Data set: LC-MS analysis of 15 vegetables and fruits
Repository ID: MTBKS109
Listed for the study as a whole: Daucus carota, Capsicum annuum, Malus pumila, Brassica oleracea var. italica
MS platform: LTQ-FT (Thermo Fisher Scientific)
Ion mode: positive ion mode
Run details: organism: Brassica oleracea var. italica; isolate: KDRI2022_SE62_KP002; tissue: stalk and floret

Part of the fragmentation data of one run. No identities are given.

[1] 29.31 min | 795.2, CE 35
754.2 (100), 632.4 (91), 385.3 (91), 683.4 (76), 779.4 (72), 631.3 (53), 696.7 (52), 488.4 (52), 664.4 (49), 733.8 (43), 593.6 (43), 775.4 (41), 624.5 (41), 724.6 (41), 466.1 (40), 723.2 (39), 333.3 (37), 778.4 (37), 682.3 (34), 271.7 (33), 314.1 (32), 341.3 (32)

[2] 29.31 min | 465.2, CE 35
166.0 (100), 137.9 (23), 318.1 (17), 447.2 (14), 336.1 (8), 253.1 (6), 333.2 (4), 357.3 (4), 457.0 (4), 448.3 (3), 373.1 (3), 327.8 (3), 252.1 (3), 350.1 (3), 420.3 (3), 419.4 (3), 245.0 (3), 332.2 (2), 202.3 (2), 434.7 (2), 317.0 (2), 364.3 (2)

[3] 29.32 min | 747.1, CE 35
729.2 (100), 581.2 (88), 728.3 (78), 615.3 (66), 582.1 (56), 610.1 (43), 541.3 (42), 684.5 (37), 619.5 (36), 697.9 (34), 469.5 (33), 515.0 (33), 724.4 (32), 639.7 (31), 651.4 (31), 682.4 (30), 501.0 (29), 641.5 (29), 622.1 (28), 572.4 (27), 356.1 (27), 447.4 (26)

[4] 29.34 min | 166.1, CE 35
119.9 (100), 148.9 (4)

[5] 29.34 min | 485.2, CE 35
157.9 (100), 320.1 (14), 166.0 (8), 319.5 (4), 140.0 (2), 322.8 (1), 328.1 (1)

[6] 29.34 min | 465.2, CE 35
166.0 (100), 138.0 (23), 318.2 (11), 299.7 (11), 333.3 (10), 317.2 (7), 447.2 (7), 332.3 (6), 448.4 (5), 253.2 (5), 413.0 (4), 357.4 (3), 419.3 (3), 390.0 (2), 252.1 (2), 303.1 (2), 173.0 (2), 384.7 (2), 401.1 (2), 417.0 (2), 405.2 (2), 385.6 (2)

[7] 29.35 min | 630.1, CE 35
385.0 (100), 465.0 (55), 549.7 (25), 223.0 (25), 451.3 (14), 620.8 (12), 612.1 (11), 462.0 (11), 597.5 (9), 444.0 (9), 387.7 (8), 467.4 (7), 563.9 (6), 382.1 (6), 311.0 (6), 427.8 (5), 611.0 (5), 433.3 (5), 569.9 (4), 463.9 (4), 529.3 (3), 515.7 (3)

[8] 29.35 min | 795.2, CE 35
632.0 (100), 779.4 (73), 333.3 (53), 778.4 (50), 473.4 (48), 761.3 (47), 668.3 (41), 743.2 (41), 766.6 (37), 780.4 (32), 682.4 (31), 344.1 (31), 244.1 (30), 714.7 (28), 664.5 (27), 526.6 (26), 355.2 (23), 498.4 (22), 301.1 (22), 384.2 (22), 442.0 (22), 699.4 (21)

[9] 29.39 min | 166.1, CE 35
119.9 (100), 148.9 (5)

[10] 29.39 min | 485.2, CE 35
158.0 (100), 320.1 (15), 166.0 (5), 140.0 (2), 319.3 (2)

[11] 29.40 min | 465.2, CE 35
166.0 (100), 137.9 (19), 299.8 (7), 318.1 (1), 327.6 (1), 447.4 (1), 430.2 (1)

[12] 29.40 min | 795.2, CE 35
779.4 (100), 778.5 (93), 764.2 (72), 681.5 (69), 554.5 (51), 333.4 (46), 730.1 (46), 590.6 (44), 733.2 (44), 780.2 (42), 756.3 (39), 748.8 (37), 531.2 (37), 311.1 (32), 293.3 (30), 757.7 (28), 761.2 (27), 739.4 (26), 722.1 (26), 747.9 (25), 373.6 (25), 497.8 (25)

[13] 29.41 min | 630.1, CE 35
344.1 (100), 613.4 (88), 484.1 (68), 588.0 (44), 465.0 (43), 455.9 (34), 310.2 (31), 461.9 (30), 385.0 (30), 574.2 (29), 466.1 (28), 398.3 (27), 596.1 (27), 590.2 (26), 386.3 (25), 548.6 (24), 395.3 (24), 614.4 (22), 463.0 (20), 469.2 (19), 621.9 (18), 567.0 (18)

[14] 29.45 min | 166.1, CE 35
119.9 (100), 148.9 (4)

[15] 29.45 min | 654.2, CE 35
471.0 (100), 309.0 (85), 326.7 (20), 636.2 (10), 327.9 (6), 489.2 (5), 291.1 (4), 488.5 (3), 408.9 (3), 492.2 (3), 639.7 (2), 408.0 (2), 491.4 (2), 550.9 (2), 539.0 (2), 644.9 (2), 428.7 (1), 289.0 (1), 517.3 (1), 342.6 (1), 324.9 (1), 464.9 (1)

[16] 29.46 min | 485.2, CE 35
158.0 (100), 320.1 (14), 166.0 (8), 319.4 (5), 272.2 (3), 467.1 (2), 140.0 (2), 302.1 (2), 323.0 (2), 355.1 (2), 442.0 (2), 468.3 (2), 410.2 (2), 370.3 (1), 473.3 (1), 476.8 (1), 304.4 (1), 423.4 (1), 184.1 (1)

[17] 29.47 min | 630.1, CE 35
344.3 (100), 466.3 (72), 385.4 (61), 613.3 (56), 484.4 (52), 562.1 (49), 557.4 (39), 428.4 (39), 554.1 (34), 415.0 (31), 429.5 (29), 622.4 (28), 587.8 (26), 326.5 (26), 435.1 (24), 212.4 (22), 538.1 (21), 352.5 (21), 500.7 (20), 567.1 (20), 587.1 (19), 272.2 (19)

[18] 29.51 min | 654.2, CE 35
471.0 (100), 309.0 (70), 326.8 (16), 488.9 (6), 488.1 (6), 635.3 (4), 472.2 (4), 409.1 (4), 636.2 (4), 632.4 (4), 407.3 (3), 327.9 (3), 492.1 (3), 575.7 (2), 617.6 (2), 608.6 (2), 637.3 (2), 573.9 (2), 644.8 (2), 604.4 (2), 522.0 (2), 525.3 (2)

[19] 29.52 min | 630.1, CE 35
621.8 (100), 516.3 (91), 466.0 (78), 344.2 (75), 556.3 (67), 538.2 (66), 548.7 (58), 613.2 (54), 498.2 (53), 484.3 (50), 571.3 (46), 502.7 (43), 612.4 (43), 470.0 (41), 312.9 (39), 518.5 (38), 509.8 (37), 398.1 (36), 502.0 (31), 453.0 (29), 622.6 (29), 422.2 (29)

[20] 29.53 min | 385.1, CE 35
252.0 (100), 223.0 (72), 253.1 (25), 146.0 (7), 367.0 (6), 352.1 (3), 289.0 (2), 247.0 (1), 265.0 (1), 331.1 (1)

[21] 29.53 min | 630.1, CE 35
466.8 (100), 613.7 (62), 261.2 (59), 436.0 (57), 606.1 (45), 568.4 (42), 537.9 (40), 386.9 (38), 503.1 (37), 623.0 (31), 356.0 (27), 571.9 (25), 469.5 (23), 557.6 (22), 402.0 (22), 511.3 (21), 460.1 (21), 560.2 (20), 583.4 (20), 475.3 (19), 614.6 (18), 486.3 (18)

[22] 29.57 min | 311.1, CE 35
166.0 (100), 182.0 (5), 120.0 (5), 145.9 (3)

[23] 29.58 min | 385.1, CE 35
252.1 (100), 223.0 (59), 253.0 (19), 367.0 (5), 146.0 (5), 352.1 (3), 265.0 (1), 289.0 (1)

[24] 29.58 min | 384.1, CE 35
252.0 (100)

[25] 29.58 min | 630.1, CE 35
613.9 (100), 565.8 (68), 484.3 (62), 614.6 (49), 467.1 (41), 400.2 (38), 415.2 (37), 622.6 (35), 386.5 (35), 572.6 (35), 551.8 (27), 487.3 (25), 589.3 (25), 516.4 (24), 624.7 (23), 599.9 (23), 344.1 (22), 385.1 (21), 387.2 (19), 194.9 (18), 261.3 (18), 573.3 (18)

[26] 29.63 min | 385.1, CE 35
252.0 (100), 222.9 (62), 253.0 (16), 145.9 (6), 367.1 (5), 352.1 (3), 265.0 (1), 289.0 (1), 331.1 (1)

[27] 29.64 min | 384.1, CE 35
252.0 (100)

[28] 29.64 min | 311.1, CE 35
166.0 (100), 181.9 (16), 120.0 (5), 165.1 (5), 145.9 (3), 136.0 (1), 294.1 (1)

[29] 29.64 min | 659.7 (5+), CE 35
697.9 (100), 649.2 (91), 727.0 (74), 752.3 (66), 840.3 (57), 936.0 (41), 391.2 (37), 490.3 (35), 702.3 (34), 625.9 (34), 930.1 (31), 722.5 (28), 892.9 (20), 644.4 (20), 777.1 (19), 647.7 (19), 646.8 (18), 810.6 (16), 776.4 (16), 725.1 (15), 676.4 (15), 753.9 (15)

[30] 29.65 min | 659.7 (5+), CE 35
649.1 (100), 727.0 (89), 697.7 (89), 752.3 (75), 840.2 (65), 930.0 (53), 625.9 (50), 702.2 (43), 391.3 (43), 935.9 (38), 490.4 (38), 873.8 (34), 645.5 (26), 693.1 (24), 722.6 (23), 608.1 (22), 816.4 (22), 676.3 (22), 644.2 (20), 810.4 (20), 718.0 (19), 619.4 (19)

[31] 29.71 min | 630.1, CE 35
385.0 (100), 465.0 (51), 549.6 (41), 222.9 (25), 570.6 (10), 387.7 (10), 514.4 (7), 611.7 (7), 612.4 (5), 548.4 (5), 613.4 (4), 467.9 (4), 544.4 (3), 621.7 (3), 607.8 (3), 401.1 (3), 596.8 (3), 594.3 (3), 590.9 (2), 455.1 (2), 529.5 (2), 352.3 (2)

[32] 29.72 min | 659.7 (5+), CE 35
697.8 (100), 752.3 (87), 649.1 (79), 727.0 (71), 840.2 (55), 490.4 (51), 391.2 (48), 702.3 (48), 936.0 (45), 722.6 (36), 625.9 (35), 874.1 (35), 754.0 (28), 608.1 (27), 816.6 (27), 665.5 (27), 810.6 (25), 693.2 (22), 776.7 (22), 718.3 (20), 783.0 (20), 619.3 (20)

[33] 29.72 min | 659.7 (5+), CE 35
697.8 (100), 649.1 (84), 727.0 (77), 840.2 (66), 625.9 (61), 702.2 (55), 752.4 (45), 391.3 (45), 490.3 (43), 873.9 (36), 816.5 (34), 929.9 (33), 722.6 (32), 693.3 (28), 776.6 (28), 935.8 (27), 676.5 (25), 810.7 (25), 647.6 (24), 619.4 (22), 645.2 (20), 804.6 (20)

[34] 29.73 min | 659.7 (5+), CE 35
697.8 (100), 649.0 (92), 752.2 (61), 727.0 (59), 702.1 (50), 625.8 (48), 929.8 (41), 840.2 (36), 816.4 (34), 490.2 (34), 776.7 (29), 391.3 (25), 676.6 (22), 873.8 (21), 935.9 (20), 753.9 (20), 722.4 (19), 630.4 (19), 810.7 (18), 644.0 (17), 822.1 (16), 647.5 (13)

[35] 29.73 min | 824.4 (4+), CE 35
811.0 (100), 874.0 (85), 777.4 (45), 753.9 (43), 676.4 (36), 936.1 (31), 840.4 (28), 868.0 (27), 969.4 (21), 804.4 (20), 709.6 (20), 724.8 (20), 893.0 (19), 782.9 (17), 848.4 (16), 1002.8 (16), 805.1 (15), 968.7 (11), 778.4 (11), 771.0 (10), 949.5 (10), 862.1 (10)

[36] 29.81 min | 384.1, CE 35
252.0 (100)

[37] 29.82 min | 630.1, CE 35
385.1 (100), 465.0 (46), 549.8 (28), 223.0 (16), 514.3 (15), 612.2 (13), 570.3 (13), 384.4 (9), 517.0 (9), 604.6 (9), 613.3 (9), 611.4 (7), 562.9 (7), 467.9 (6), 556.4 (5), 502.4 (5), 531.9 (4), 414.4 (4), 617.5 (4), 512.2 (4), 467.2 (4), 424.3 (4)

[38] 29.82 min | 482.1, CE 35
464.3 (100), 463.2 (97), 435.2 (42), 395.4 (38), 392.1 (36), 473.2 (36), 439.6 (36), 337.4 (35), 305.9 (34), 320.2 (32), 385.1 (30), 255.0 (28), 284.4 (26), 310.3 (26), 415.7 (23), 270.1 (22), 239.9 (21), 470.5 (20), 253.0 (20), 213.1 (19), 381.1 (19), 453.3 (19)

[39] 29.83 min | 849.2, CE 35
836.8 (100), 638.8 (73), 792.0 (53), 602.0 (34), 822.9 (34), 457.3 (30), 557.2 (29), 716.3 (27), 514.2 (26), 245.1 (25), 606.3 (24), 617.0 (23), 831.7 (23), 702.0 (20), 784.6 (18), 470.4 (18), 429.5 (18), 832.6 (18), 750.8 (16), 341.0 (15), 817.2 (14), 607.5 (14)

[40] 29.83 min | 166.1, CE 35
119.9 (100), 149.0 (4)

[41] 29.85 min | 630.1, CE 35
385.0 (100), 465.0 (35), 514.4 (29), 223.0 (18), 549.7 (17), 612.3 (14), 467.5 (14), 516.4 (13), 613.5 (11), 272.2 (9), 548.4 (9), 387.9 (9), 329.2 (8), 616.0 (7), 615.0 (7), 500.4 (7), 367.2 (7), 618.7 (7), 621.0 (6), 573.3 (6), 470.1 (6), 570.4 (6)

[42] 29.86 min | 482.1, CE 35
463.2 (100), 464.4 (99), 452.7 (43), 253.1 (42), 392.2 (27), 353.4 (23), 443.6 (22), 465.3 (22), 328.2 (21), 448.5 (21), 418.2 (20), 460.0 (20), 393.1 (19), 251.1 (19), 433.5 (19), 467.7 (18), 475.8 (18), 432.9 (17), 270.0 (16), 473.3 (15), 438.1 (13), 308.5 (13)

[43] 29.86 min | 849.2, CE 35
385.2 (100), 295.5 (74), 812.5 (66), 830.1 (65), 752.6 (63), 832.1 (62), 668.4 (59), 483.1 (50), 285.3 (41), 784.3 (40), 655.4 (39), 783.6 (38), 734.1 (38), 614.1 (35), 432.3 (33), 570.8 (30), 781.8 (30), 461.3 (28), 794.5 (28), 338.1 (28), 663.0 (28), 588.4 (28)

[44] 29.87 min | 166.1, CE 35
119.9 (100), 148.9 (5)

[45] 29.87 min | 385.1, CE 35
224.0 (100), 254.0 (79), 223.0 (58), 252.0 (51), 253.0 (43), 368.0 (16), 353.2 (9), 147.0 (6), 145.9 (6), 332.2 (5), 290.1 (5), 266.0 (3), 350.2 (3), 369.2 (3), 377.0 (2), 352.4 (2), 247.1 (1), 255.0 (1), 301.9 (1), 272.1 (1), 328.1 (1), 135.8 (1)

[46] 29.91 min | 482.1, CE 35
464.2 (100), 424.9 (74), 465.3 (34), 294.3 (33), 443.9 (32), 463.3 (31), 461.2 (27), 417.2 (26), 418.2 (25), 421.3 (23), 366.3 (20), 407.2 (19), 301.2 (18), 332.5 (17), 357.1 (17), 392.2 (15), 367.2 (15), 439.3 (14), 442.6 (14), 319.9 (14), 399.5 (14), 270.0 (13)

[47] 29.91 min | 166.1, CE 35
119.9 (100), 148.9 (4)

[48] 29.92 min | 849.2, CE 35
830.1 (100), 384.4 (55), 617.0 (55), 743.5 (50), 542.2 (49), 639.0 (46), 687.2 (41), 557.2 (32), 824.0 (32), 666.1 (30), 744.7 (30), 615.8 (27), 805.3 (27), 335.0 (24), 434.9 (23), 784.4 (22), 785.3 (21), 455.3 (19), 678.3 (17), 662.5 (17), 701.2 (16), 691.1 (15)

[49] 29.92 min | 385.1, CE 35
224.1 (100), 223.0 (62), 254.0 (57), 252.1 (43), 253.0 (31), 368.0 (16), 353.1 (8), 147.0 (8), 332.0 (5), 376.7 (4), 145.9 (4), 266.1 (4), 350.1 (3), 248.0 (3), 362.7 (3), 290.1 (3), 322.1 (2), 369.1 (2), 374.5 (2), 235.1 (2), 357.9 (2), 207.1 (1)

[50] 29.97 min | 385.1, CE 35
223.0 (100), 252.1 (76), 253.1 (18), 146.0 (8), 367.0 (7), 352.2 (4), 265.0 (2), 331.0 (2), 289.0 (2), 247.1 (2), 368.1 (1)

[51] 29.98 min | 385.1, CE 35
224.0 (100), 222.9 (54), 254.1 (32), 252.0 (27), 253.1 (18), 368.1 (16), 353.1 (9), 146.9 (8), 146.0 (6), 234.9 (2), 367.3 (2), 248.0 (2), 377.2 (2), 289.9 (2), 331.9 (2), 272.1 (2), 265.9 (2), 273.1 (2), 350.2 (2), 322.0 (1), 376.5 (1), 173.1 (1)

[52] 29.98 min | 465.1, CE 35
166.0 (100), 447.2 (66), 384.9 (53), 332.1 (42), 456.0 (40), 446.2 (39), 253.1 (37), 419.2 (32), 317.3 (30), 138.1 (28), 333.0 (25), 303.2 (24), 336.4 (19), 222.8 (19), 374.2 (18), 423.6 (17), 302.1 (15), 388.7 (15), 455.3 (14), 367.0 (14), 251.9 (14), 318.3 (14)

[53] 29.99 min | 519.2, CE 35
439.0 (100), 501.2 (95), 421.0 (43), 353.9 (23), 362.1 (21), 356.9 (21), 301.1 (20), 245.0 (19), 319.0 (18), 360.9 (16), 372.0 (16), 249.0 (15), 325.1 (15), 475.4 (12), 261.2 (12), 277.1 (12), 371.1 (12), 402.3 (11), 493.8 (9), 244.3 (9), 372.9 (9), 405.3 (9)

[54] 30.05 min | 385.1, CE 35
223.0 (100), 252.0 (29), 367.0 (9), 253.1 (9), 146.0 (8), 352.1 (4), 331.1 (2), 265.1 (2), 289.1 (2), 375.5 (1), 368.1 (1), 349.2 (1), 246.9 (1)

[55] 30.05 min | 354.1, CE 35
224.9 (100), 207.9 (11), 279.0 (9), 177.0 (8), 130.0 (3), 336.1 (2)

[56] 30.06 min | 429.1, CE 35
145.9 (100), 307.9 (14), 267.0 (2), 411.3 (1), 307.0 (1)

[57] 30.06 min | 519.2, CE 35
501.1 (100), 439.0 (63), 421.1 (32), 509.9 (26), 357.1 (22), 324.9 (15), 360.8 (14), 245.1 (13), 502.2 (10), 498.8 (9), 405.1 (8), 339.0 (7), 400.9 (7), 467.9 (7), 301.1 (7), 401.9 (7), 326.2 (7), 475.1 (7), 333.1 (6), 287.1 (6), 426.7 (6), 362.2 (6)

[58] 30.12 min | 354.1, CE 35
224.9 (100), 207.8 (13), 279.0 (10), 176.9 (8), 130.0 (3), 336.0 (2), 261.1 (1)

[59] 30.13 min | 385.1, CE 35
223.0 (100), 367.0 (12), 252.0 (10), 146.0 (7), 352.2 (6), 253.1 (6), 331.1 (3), 265.0 (3), 289.0 (2), 368.2 (2), 205.0 (2), 349.2 (1), 247.1 (1), 375.8 (1)

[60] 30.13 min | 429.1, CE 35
145.9 (100), 308.0 (10), 307.4 (3), 267.1 (1)
